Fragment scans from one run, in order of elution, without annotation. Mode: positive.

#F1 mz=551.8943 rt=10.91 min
major [> 50 %]: 133.0862, 144.0746, 166.0895, 177.1121. moderate [10–50 %]: 175.1031, 188.1044, 221.1399, 331.1746, 333.1898, 375.1996, 376.2089, 377.2195, 441.3245, 481.2612.

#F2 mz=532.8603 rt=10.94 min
major [> 50 %]: 532.8615. moderate [10–50 %]: 133.0882, 177.1117.

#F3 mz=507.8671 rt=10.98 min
major [> 50 %]: 133.0857, 144.0774, 166.0882, 177.1146, 333.1888, 437.2356, 481.2577.

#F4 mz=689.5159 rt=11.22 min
major [> 50 %]: 689.5175. minor [≤ 10 %]: 687.5032.

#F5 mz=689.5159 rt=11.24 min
major [> 50 %]: 689.5148. minor [≤ 10 %]: 133.0887.

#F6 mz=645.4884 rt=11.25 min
major [> 50 %]: 645.4904.

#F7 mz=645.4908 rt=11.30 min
major [> 50 %]: 645.4915. minor [≤ 10 %]: 643.4808.

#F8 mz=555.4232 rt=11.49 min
major [> 50 %]: 555.4220. minor [≤ 10 %]: 250.2507, 280.2686, 553.3963.

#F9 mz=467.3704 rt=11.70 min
major [> 50 %]: 467.3699.

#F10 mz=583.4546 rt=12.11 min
major [> 50 %]: 583.4534. minor [≤ 10 %]: 580.4935.

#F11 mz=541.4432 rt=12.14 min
major [> 50 %]: 541.4438. minor [≤ 10 %]: 539.4288.

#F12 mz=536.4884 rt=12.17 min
major [> 50 %]: 199.1700. moderate [10–50 %]: 200.1711, 425.2905.

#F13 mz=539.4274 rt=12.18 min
major [> 50 %]: 539.4276. minor [≤ 10 %]: 282.2803.

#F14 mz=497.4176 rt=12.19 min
major [> 50 %]: 497.4162. moderate [10–50 %]: 494.5623, 495.5657. minor [≤ 10 %]: 278.2898.

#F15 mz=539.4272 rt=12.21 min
major [> 50 %]: 539.4274. minor [≤ 10 %]: 536.5889.

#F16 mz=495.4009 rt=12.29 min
major [> 50 %]: 495.4015. minor [≤ 10 %]: 270.3177, 311.2878.

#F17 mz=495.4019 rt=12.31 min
major [> 50 %]: 495.4012. minor [≤ 10 %]: 270.3144, 311.2947.

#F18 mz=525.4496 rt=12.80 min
major [> 50 %]: 525.4478. moderate [10–50 %]: 523.4336. minor [≤ 10 %]: 270.2378.

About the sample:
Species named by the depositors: Homo sapiens
MS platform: maXis
Material: child mattress dust
Health: no asthma
Dataset: Mattress Dust
Repository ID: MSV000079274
